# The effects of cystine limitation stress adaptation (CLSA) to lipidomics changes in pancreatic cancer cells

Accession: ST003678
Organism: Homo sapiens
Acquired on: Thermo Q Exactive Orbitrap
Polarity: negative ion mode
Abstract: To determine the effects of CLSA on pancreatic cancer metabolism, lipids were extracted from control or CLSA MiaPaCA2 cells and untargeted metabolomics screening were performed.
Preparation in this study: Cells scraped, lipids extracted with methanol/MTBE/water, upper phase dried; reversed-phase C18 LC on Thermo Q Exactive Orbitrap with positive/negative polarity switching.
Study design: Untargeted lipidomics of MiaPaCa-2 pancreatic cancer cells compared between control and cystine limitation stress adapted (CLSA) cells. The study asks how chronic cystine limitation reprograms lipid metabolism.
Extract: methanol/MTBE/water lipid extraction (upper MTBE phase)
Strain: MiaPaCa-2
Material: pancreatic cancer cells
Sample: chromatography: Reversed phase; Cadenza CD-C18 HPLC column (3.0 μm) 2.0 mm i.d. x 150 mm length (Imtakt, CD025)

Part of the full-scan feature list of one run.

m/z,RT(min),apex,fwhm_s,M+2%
1164.7670,22.36,5.7e5,11,-
766.5810,22.40,3.3e5,19,-
842.6352,22.40,2.9e5,24,-
740.5638,22.40,1.5e5,12,-
227.1295,22.40,1.2e5,118,-
230.9866,22.40,1.2e5,81,-
894.6661,22.46,5.2e5,12,-
866.6349,22.46,4.6e5,10,-
786.5323,22.46,3.8e5,12,-
158.9764,22.51,5.2e5,22,-
910.6600,22.51,3.8e5,13,-
257.9394,22.51,3.0e5,23,-
682.5317,22.51,2.6e5,13,-
275.1138,22.51,1.6e5,95,-
162.9834,22.51,1.5e5,60,-
203.0569,22.51,1.3e5,31,-
702.5488,22.51,1.2e5,13,-
764.5870,22.51,8.4e4,30,-
241.0723,22.51,7.9e4,60,-
742.5451,22.51,6.0e4,23,-
331.1039,22.51,6.0e4,33,-
215.0930,22.57,5.2e5,374,-
231.0878,22.57,5.1e5,55,-
143.0723,22.57,3.9e5,296,-
245.1033,22.57,3.3e5,150,-
248.9608,22.57,3.3e5,17,-
187.0620,22.57,3.2e5,70,-
866.3452,22.57,2.9e5,13,-
875.6930,22.57,2.5e5,13,-
175.0620,22.57,2.5e5,20,-
917.6183,22.57,2.5e5,17,-
920.6826,22.57,2.4e5,17,-
884.6448,22.57,2.2e5,17,-
217.0723,22.57,2.1e5,54,-
259.0824,22.57,1.8e5,17,-
204.9737,22.57,1.7e5,13,-
316.9483,22.57,1.5e5,13,-
215.0568,22.57,1.4e5,20,-
243.1604,22.57,1.2e5,88,-
189.0413,22.57,1.2e5,23,-
185.0464,22.57,1.1e5,20,-
914.6154,22.57,1.1e5,17,-
274.1015,22.57,1.1e5,13,-
189.0776,22.57,1.0e5,77,-
226.9666,22.57,1.0e5,17,-
455.0145,22.57,8.9e4,52,-
839.5682,22.57,8.9e4,17,-
213.0388,22.57,8.9e4,43,-
291.1452,22.57,8.7e4,88,-
290.1331,22.57,8.0e4,27,-
387.2031,22.57,7.7e4,13,-
242.1767,22.57,6.9e4,82,-
231.0514,22.57,6.9e4,17,-
274.1378,22.57,6.5e4,23,-
341.1243,22.57,6.3e4,23,-
283.2644,22.57,6.3e4,43,-
505.2294,22.57,5.8e4,13,-
742.5790,22.62,4.5e5,13,-
834.6073,22.62,3.4e5,20,-
629.4949,22.62,2.9e5,13,-
493.4994,22.62,1.2e5,49,-
187.1347,22.62,9.8e4,92,-
884.6059,22.62,8.5e4,13,-
1028.7301,22.62,8.0e4,17,-
673.4860,22.62,7.4e4,27,-
539.5048,22.62,7.1e4,17,-
595.2989,22.62,6.5e4,23,-
624.5603,22.68,5.1e5,13,-
911.6543,22.68,4.3e5,17,-
857.6822,22.68,3.6e5,17,-
690.5473,22.68,3.2e5,20,-
869.6856,22.68,2.1e5,23,-
239.0930,22.68,1.8e5,263,-
373.0110,22.68,1.7e5,65,-
544.9661,22.68,7.8e4,37,-
894.6660,22.73,5.6e5,17,-
678.6089,22.73,5.2e5,13,-
865.5876,22.73,3.0e5,17,-
794.6121,22.73,1.8e5,17,-
233.1035,22.73,1.1e5,27,-
917.5754,22.73,1.0e5,17,-
321.0183,22.73,7.0e4,23,-
315.0276,22.73,6.4e4,27,-
732.5586,22.79,2.2e5,20,-
1161.7402,22.79,1.4e5,13,-
405.0173,22.79,1.4e5,77,-
469.0300,22.79,9.1e4,43,-
188.1018,22.79,8.9e4,63,-
186.1143,22.79,6.4e4,30,-
289.0120,22.79,5.7e4,20,-
301.0120,22.79,5.6e4,46,-
433.0122,22.79,4.9e4,40,-
613.5081,22.85,3.7e5,27,-
810.6075,22.85,2.1e5,23,-
630.4982,22.85,1.5e5,27,-
331.1768,22.85,7.7e4,86,-
172.0988,22.85,7.6e4,60,-
243.1968,22.85,6.2e4,20,-
335.0141,22.85,6.0e4,66,-
473.0057,22.85,5.6e4,13,-
768.5968,22.90,4.5e5,17,-
805.5996,22.90,2.9e5,13,-
674.6140,22.90,1.6e5,17,-
790.5653,22.90,1.6e5,20,-
874.6348,22.90,9.8e4,10,-
351.0089,22.90,9.6e4,50,-
151.0886,22.90,7.3e4,40,-
155.0360,22.90,7.3e4,60,-
419.0332,22.90,7.2e4,46,-
247.0012,22.90,7.1e4,46,-
291.1088,22.90,6.4e4,63,-
277.1295,22.90,5.5e4,56,-
153.0567,22.90,5.4e4,63,-
644.9626,22.90,5.1e4,20,-
257.1034,22.96,3.2e5,158,-
244.9857,22.96,2.8e5,69,-
805.6487,22.96,2.7e5,13,-
954.6098,22.96,1.5e5,17,-
337.0297,22.96,1.5e5,153,-
379.1616,22.96,1.3e5,43,-
1187.7547,22.96,1.3e5,17,-
223.0205,22.96,1.1e5,65,-
894.6286,22.96,9.5e4,10,-
253.1084,22.96,9.1e4,33,-
307.1403,22.96,8.7e4,37,-
371.1718,22.96,8.0e4,43,-
163.0410,22.96,7.9e4,63,-
203.0345,22.96,7.6e4,50,-
353.0045,22.96,7.1e4,60,-
321.1560,22.96,7.0e4,56,-
459.1880,22.96,7.0e4,27,-
289.1661,22.96,6.8e4,40,-
383.0150,22.96,6.7e4,33,-
549.2556,22.96,6.2e4,66,-
577.2885,22.96,5.8e4,60,-
483.0456,22.96,5.6e4,30,-
199.1348,22.96,5.2e4,33,-
371.0153,22.96,5.1e4,23,-
401.0424,22.96,5.0e4,43,-
796.5530,23.01,3.9e5,23,-
936.6749,23.01,3.7e5,10,-
832.6253,23.01,1.6e5,13,-
155.0724,23.01,1.6e5,100,-
826.5622,23.01,1.5e5,17,-
962.6931,23.01,1.5e5,17,-
824.5819,23.01,1.5e5,10,-
437.0236,23.01,9.2e4,50,-
533.2605,23.01,8.9e4,33,-
864.5412,23.01,7.8e4,13,-
497.0243,23.01,7.2e4,46,-
419.1565,23.01,7.1e4,50,-
447.0278,23.01,7.0e4,66,-
152.0363,23.01,6.9e4,105,-
307.0023,23.01,6.8e4,53,-
215.1658,23.01,6.5e4,53,-
297.9593,23.01,5.6e4,56,-
285.0169,23.01,5.2e4,23,-
291.0076,23.07,2.7e5,72,-
213.0775,23.07,2.1e5,212,-
928.5929,23.07,1.5e5,13,-
339.0089,23.07,8.7e4,30,-
255.1241,23.07,8.5e4,40,-
225.0775,23.07,7.7e4,17,-
231.1242,23.07,7.7e4,53,-
365.0248,23.07,6.2e4,20,-
478.8735,23.07,6.2e4,20,-
346.1595,23.07,6.2e4,53,-
255.2333,23.07,6.2e4,53,-
696.6193,23.12,2.2e5,13,-
146.0550,23.12,1.9e5,63,-
160.0706,23.12,1.0e5,216,-
369.0360,23.12,1.0e5,85,-
463.1827,23.12,9.9e4,50,-
205.0723,23.12,9.2e4,30,-
415.1614,23.12,8.5e4,30,-
186.0860,23.12,7.3e4,50,-
157.0515,23.18,5.0e5,179,-
856.6140,23.18,4.1e5,17,-
474.8798,23.18,2.0e5,95,-
271.1189,23.18,1.9e5,81,-
461.2399,23.18,1.5e5,27,-
297.2439,23.18,1.4e5,155,-
269.1396,23.18,9.0e4,33,-
431.2296,23.18,8.0e4,30,-
255.1605,23.18,5.4e4,50,-
681.5832,23.23,5.4e5,13,-
790.6615,23.23,3.7e5,17,-
768.5973,23.23,3.6e5,13,-
846.6099,23.23,3.2e5,13,-
846.6792,23.23,2.0e5,13,-
229.1085,23.23,1.9e5,69,-
954.6491,23.23,1.7e5,13,-
349.1509,23.23,1.5e5,60,-
420.1966,23.23,1.1e5,62,-
394.9765,23.23,1.0e5,63,-
472.8829,23.23,1.0e5,82,-
245.0669,23.23,1.0e5,36,-
535.2396,23.23,9.4e4,20,-
285.2074,23.23,9.3e4,53,-
732.6175,23.23,9.1e4,17,-
183.1034,23.23,8.8e4,23,-
313.2388,23.23,7.8e4,40,-
303.0077,23.23,5.2e4,43,-
511.0403,23.23,4.8e4,40,-
269.1761,23.23,4.8e4,30,-
259.1188,23.29,5.3e5,250,-
758.6012,23.29,4.3e5,33,-
870.6653,23.29,4.1e5,17,-
680.5803,23.29,3.5e5,17,-
323.0140,23.29,2.0e5,63,-
1204.7974,23.29,1.9e5,17,-
209.0049,23.29,1.6e5,95,-
341.0048,23.29,1.6e5,63,-
805.5854,23.29,1.4e5,49,-
644.5960,23.29,1.4e5,13,-
289.0932,23.29,1.2e5,63,-
313.1297,23.29,1.2e5,27,-
848.5842,23.29,1.1e5,13,-
375.1303,23.29,1.1e5,37,-
473.2831,23.29,9.9e4,40,-
299.1504,23.29,9.8e4,43,-
481.2298,23.29,9.4e4,17,-
505.2659,23.29,8.4e4,40,-
465.0188,23.29,8.4e4,60,-
247.1189,23.29,8.3e4,23,-
219.1032,23.29,7.6e4,20,-
361.1876,23.29,7.4e4,99,-
494.9701,23.29,7.3e4,40,-
912.6760,23.34,3.6e5,23,-
866.5574,23.34,2.2e5,13,-
144.0465,23.34,1.5e5,84,-
373.1511,23.34,1.4e5,63,-
465.2348,23.34,1.2e5,27,-
178.9786,23.34,1.1e5,72,-
321.1196,23.34,1.1e5,37,-
444.9734,23.34,1.0e5,46,-
477.1985,23.34,9.7e4,51,-
389.1461,23.34,9.6e4,23,-
407.1568,23.34,9.1e4,20,-
151.0410,23.34,8.7e4,30,-
507.2453,23.34,7.8e4,21,-
393.1772,23.34,7.6e4,27,-
362.1546,23.34,7.4e4,53,-
449.2402,23.34,5.6e4,76,-
433.1720,23.40,1.4e5,10,-
423.1880,23.40,1.3e5,69,-
194.0830,23.40,1.3e5,10,-
167.0723,23.40,9.6e4,114,-
519.0266,23.40,9.5e4,46,-
287.1503,23.40,9.3e4,40,-
531.2448,23.40,9.2e4,20,-
391.0017,23.40,9.2e4,20,-
377.1825,23.40,9.1e4,13,-
365.1823,23.40,7.5e4,23,-
874.6387,23.45,4.9e5,15,-
391.1618,23.45,3.4e5,193,-
269.2123,23.45,2.1e5,72,-
299.1140,23.45,2.0e5,70,-
491.2139,23.45,1.3e5,63,-
1194.7978,23.45,9.8e4,16,-
301.0932,23.45,9.3e4,13,-
830.5980,23.51,2.8e5,15,-
407.1930,23.51,2.4e5,51,-
655.5661,23.51,1.7e5,13,-
436.1918,23.51,6.7e4,56,-
1042.7473,23.56,4.1e5,16,-
938.6890,23.56,1.8e5,16,-
154.9752,23.56,1.6e5,19,-
315.1092,23.56,1.6e5,26,-
313.1661,23.56,7.9e4,39,-
332.2811,23.56,5.2e4,19,-
273.1345,23.59,3.3e5,290,-
214.4235,23.59,9.3e4,9,-
289.1296,23.63,5.7e5,282,-
857.5961,23.63,4.1e5,13,-
874.6741,23.63,2.9e5,19,-
890.7008,23.63,2.8e5,9,-
696.6196,23.63,2.6e5,16,-
476.8769,23.63,2.1e5,23,-
941.6445,23.63,1.8e5,13,-
847.6525,23.63,1.7e5,16,-
772.5543,23.63,1.5e5,9,-
832.6482,23.66,2.6e5,13,-
866.5959,23.66,2.5e5,16,-
993.6569,23.66,2.4e5,13,-
716.6232,23.66,2.1e5,11,-
206.9734,23.66,2.1e5,96,-
660.5964,23.66,1.1e5,9,-
417.2138,23.66,1.1e5,56,-
423.3274,23.66,1.1e5,55,-
399.1666,23.66,6.4e4,29,-
227.0931,23.72,2.1e5,189,-
343.1769,23.72,9.3e4,82,-
549.2553,23.72,8.8e4,71,-
464.2228,23.72,8.3e4,20,-
393.1774,23.72,8.3e4,23,-
225.0775,23.72,8.2e4,32,-
593.2833,23.72,7.9e4,39,-
274.1380,23.72,7.8e4,68,-
451.1829,23.72,7.1e4,32,-
199.1347,23.72,6.5e4,25,-
346.1595,23.72,5.9e4,38,-
780.5967,23.78,3.3e5,17,-
417.1774,23.78,2.0e5,89,-
521.2609,23.78,1.6e5,32,-
373.1511,23.78,1.5e5,36,-
253.1449,23.78,1.2e5,62,-
318.1281,23.78,1.1e5,45,-
387.2031,23.78,9.3e4,23,-
289.1659,23.78,8.5e4,38,-
275.1502,23.78,8.4e4,68,-
385.1512,23.78,7.9e4,20,-
260.1221,23.78,7.8e4,27,-
459.1879,23.78,6.8e4,19,-
483.0458,23.78,6.7e4,68,-
163.0411,23.78,6.3e4,13,-
376.1703,23.78,6.3e4,20,-
666.6068,23.83,3.1e5,17,-
333.1196,23.83,2.4e5,120,-
770.6102,23.83,1.9e5,20,-
315.1454,23.83,1.9e5,81,-
359.1718,23.83,1.8e5,35,-
449.2041,23.83,1.7e5,25,-
461.2035,23.83,1.6e5,40,-
421.2088,23.83,1.6e5,59,-
505.2294,23.83,1.5e5,62,-
329.1248,23.83,1.3e5,85,-
1189.7712,23.83,1.2e5,29,-
291.1452,23.83,1.2e5,113,-
255.1241,23.83,1.2e5,13,-
455.0145,23.83,1.1e5,121,-
415.1978,23.83,1.0e5,38,-
419.0332,23.83,9.9e4,39,-
535.2393,23.83,9.6e4,23,-
421.1724,23.83,9.4e4,94,-
188.1017,23.83,9.0e4,20,-
321.1560,23.83,8.3e4,73,-
483.0088,23.83,8.0e4,61,-
225.1139,23.83,5.9e4,71,-
954.7328,23.89,5.2e5,13,-
419.1931,23.89,4.1e5,227,-
1058.7025,23.89,3.9e5,13,-
475.2190,23.89,2.7e5,33,-
920.6801,23.89,2.5e5,17,-
479.2144,23.89,2.4e5,31,-
447.2243,23.89,2.4e5,36,-
896.6847,23.89,2.4e5,17,-
299.1141,23.89,2.4e5,77,-
317.1612,23.89,2.3e5,35,-
742.5789,23.89,2.3e5,20,-
391.1980,23.89,2.3e5,32,-
333.1560,23.89,2.2e5,206,-
493.2298,23.89,2.0e5,84,-
477.2351,23.89,2.0e5,85,-
401.1825,23.89,1.9e5,72,-
379.1617,23.89,1.8e5,91,-
473.2830,23.89,1.7e5,20,-
447.1880,23.89,1.7e5,33,-
846.6510,23.89,1.7e5,13,-
982.7273,23.89,1.7e5,13,-
537.2554,23.89,1.7e5,101,-
431.1929,23.89,1.5e5,33,-
509.2245,23.89,1.5e5,112,-
429.1774,23.89,1.2e5,23,-
419.1566,23.89,1.0e5,36,-
371.0153,23.89,6.7e4,56,-
405.2142,23.89,6.3e4,45,-
259.1550,23.89,5.2e4,26,-
533.0422,23.89,4.9e4,17,-
375.1668,23.94,3.8e5,183,-
361.1510,23.94,3.7e5,161,-
463.2192,23.94,3.3e5,92,-
241.1087,23.94,2.7e5,96,-
403.1982,23.94,2.6e5,117,-
840.5812,23.94,2.6e5,20,-
389.1825,23.94,2.4e5,47,-
301.1297,23.94,2.3e5,133,-
261.0981,23.94,2.0e5,120,-
347.1717,23.94,1.7e5,56,-
229.1450,23.94,1.5e5,172,-
445.2086,23.94,1.3e5,55,-
459.2242,23.94,1.2e5,45,-
285.0982,23.94,1.1e5,228,-
503.2505,23.94,1.0e5,28,-
319.1039,23.94,1.0e5,20,-
577.2885,23.94,9.7e4,20,-
489.1980,23.94,9.6e4,20,-
365.1824,23.94,8.8e4,27,-
531.2450,23.94,4.8e4,33,-
1192.7976,24.00,5.6e5,10,-
273.0981,24.00,4.7e5,228,-
692.6241,24.00,2.2e5,13,-
403.1618,24.00,1.9e5,79,-
919.6327,24.00,1.7e5,23,-
890.6703,24.00,1.6e5,13,-
718.5794,24.00,1.4e5,20,-
387.1668,24.00,1.3e5,86,-
199.0620,24.00,1.3e5,94,-
211.0983,24.00,1.3e5,133,-
505.2659,24.00,1.1e5,35,-
